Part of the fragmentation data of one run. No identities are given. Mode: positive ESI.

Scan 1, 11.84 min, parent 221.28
strong [over 20%]: [221.28; 202.00; 196.63]
weak [up to 20%]: [196.70; 73.58; 87.39; 82.99; 196.50; 183.55; 89.97]

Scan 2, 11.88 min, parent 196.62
strong [over 20%]: [196.62; 55.32; 73.58; 196.70; 196.54; 87.39; 196.57]
weak [up to 20%]: [83.00; 87.36; 183.55]

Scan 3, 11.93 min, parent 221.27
strong [over 20%]: [221.27; 202.00; 196.62]
weak [up to 20%]: [202.08; 201.91; 73.57; 196.70; 196.57; 196.54; 196.67]

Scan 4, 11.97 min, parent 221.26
strong [over 20%]: [221.27; 202.00; 196.62]
weak [up to 20%]: [202.08; 201.91; 73.57; 196.70; 196.54; 196.58; 87.39]

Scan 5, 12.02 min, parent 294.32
strong [over 20%]: [221.28; 202.00; 294.32; 196.62]
weak [up to 20%]: [73.58; 202.08; 201.91; 196.70; 196.54; 196.57]

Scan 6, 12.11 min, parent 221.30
strong [over 20%]: [221.30; 202.00; 196.63]
weak [up to 20%]: [201.91; 73.57; 202.08; 196.58; 196.70; 87.39; 196.67]

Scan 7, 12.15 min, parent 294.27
strong [over 20%]: [221.30; 202.00; 294.28; 196.62]
weak [up to 20%]: [201.91; 202.08; 73.57; 196.54; 196.70; 196.57]

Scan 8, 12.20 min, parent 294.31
strong [over 20%]: [221.30; 202.00; 294.30; 196.62]
weak [up to 20%]: [196.70; 73.57; 196.54; 87.39; 83.00; 183.53]

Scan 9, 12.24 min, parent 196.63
strong [over 20%]: [196.62; 55.32; 73.58; 196.54; 196.71]
weak [up to 20%]: [196.58; 196.67; 87.39; 83.00; 183.52]

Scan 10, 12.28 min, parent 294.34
strong [over 20%]: [221.30; 202.00; 294.32; 196.63]
weak [up to 20%]: [202.08; 73.58; 201.91; 196.70; 196.54; 196.58]

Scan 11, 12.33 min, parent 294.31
strong [over 20%]: [221.31; 202.00; 294.33; 196.62]
weak [up to 20%]: [73.58; 196.70; 196.54; 87.39; 294.25; 83.00]

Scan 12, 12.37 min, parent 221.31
strong [over 20%]: [221.31; 202.00; 196.62]
weak [up to 20%]: [73.58; 202.08; 201.92; 196.54; 196.70; 196.57; 87.39]

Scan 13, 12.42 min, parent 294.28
strong [over 20%]: [221.29; 202.00; 294.29; 196.62]
weak [up to 20%]: [73.57; 202.08; 196.54; 196.70; 83.00; 87.39]

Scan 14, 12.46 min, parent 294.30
strong [over 20%]: [221.29; 202.00; 294.32; 196.62]
weak [up to 20%]: [202.08; 201.91; 73.58; 196.70; 196.54; 196.57]

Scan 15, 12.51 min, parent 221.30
strong [over 20%]: [221.31; 202.00; 196.62]
weak [up to 20%]: [201.91; 202.08; 73.58; 196.70; 196.54; 87.39; 196.57]

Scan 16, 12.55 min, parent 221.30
strong [over 20%]: [221.30; 202.00; 196.62]
weak [up to 20%]: [201.91; 202.08; 196.54; 73.58; 196.70; 196.57; 196.67]

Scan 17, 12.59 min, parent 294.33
strong [over 20%]: [221.29; 202.00; 294.32; 196.62]
weak [up to 20%]: [202.08; 73.58; 196.54; 196.71; 87.39; 82.99]

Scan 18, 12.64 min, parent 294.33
strong [over 20%]: [221.28; 202.00; 294.27; 196.62]
weak [up to 20%]: [73.57; 202.08; 201.92; 196.54; 196.70; 196.57]

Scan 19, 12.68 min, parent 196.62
strong [over 20%]: [196.62; 55.32; 73.58; 196.54; 196.70; 87.39; 196.57]
weak [up to 20%]: [83.00; 196.67; 73.58]

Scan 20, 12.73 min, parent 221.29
strong [over 20%]: [221.29; 202.00; 196.62]
weak [up to 20%]: [73.57; 202.08; 201.92; 196.70; 196.57; 196.54; 82.99]

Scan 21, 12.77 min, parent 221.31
strong [over 20%]: [221.31; 202.00; 196.62]
weak [up to 20%]: [73.58; 196.70; 196.54; 87.39; 83.00; 183.49; 89.92]

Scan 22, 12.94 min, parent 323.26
strong [over 20%]: [221.29; 202.00; 294.29; 196.62]
weak [up to 20%]: [196.54; 196.70; 82.99; 87.39; 183.42; 182.77]

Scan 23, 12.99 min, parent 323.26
strong [over 20%]: [221.30; 202.00; 294.33; 196.62]
weak [up to 20%]: [202.08; 201.92; 196.54; 196.70; 87.39; 196.57]

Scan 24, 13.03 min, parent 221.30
strong [over 20%]: [221.31; 202.00; 196.62]
weak [up to 20%]: [202.08; 201.91; 73.58; 196.54; 196.70; 196.57; 73.58]

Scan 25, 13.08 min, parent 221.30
strong [over 20%]: [221.31; 202.00; 196.62]
weak [up to 20%]: [201.92; 202.08; 73.58; 196.70; 196.54; 196.57; 73.58]

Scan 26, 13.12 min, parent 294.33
strong [over 20%]: [221.31; 202.00; 294.33; 196.62]
weak [up to 20%]: [201.92; 202.08; 73.58; 196.71; 196.58; 196.54]

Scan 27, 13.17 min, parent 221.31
strong [over 20%]: [221.31; 202.00; 196.62]
weak [up to 20%]: [73.57; 202.08; 201.92; 196.70; 196.54; 87.39; 83.00]

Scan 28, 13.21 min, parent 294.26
strong [over 20%]: [221.32; 202.00; 294.34; 196.62]
weak [up to 20%]: [73.59; 196.54; 196.70; 87.39; 83.00]

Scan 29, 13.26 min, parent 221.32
strong [over 20%]: [221.32; 202.00; 196.62]
weak [up to 20%]: [201.92; 73.59; 196.54; 196.70; 87.39; 83.00; 202.35]

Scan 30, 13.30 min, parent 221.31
strong [over 20%]: [221.31; 202.00; 196.62]
weak [up to 20%]: [202.08; 201.92; 73.58; 196.54; 196.70; 83.00; 87.39]

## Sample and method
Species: Actinomycetes
Project: T ISH SEVEN STRAIN MODELLING
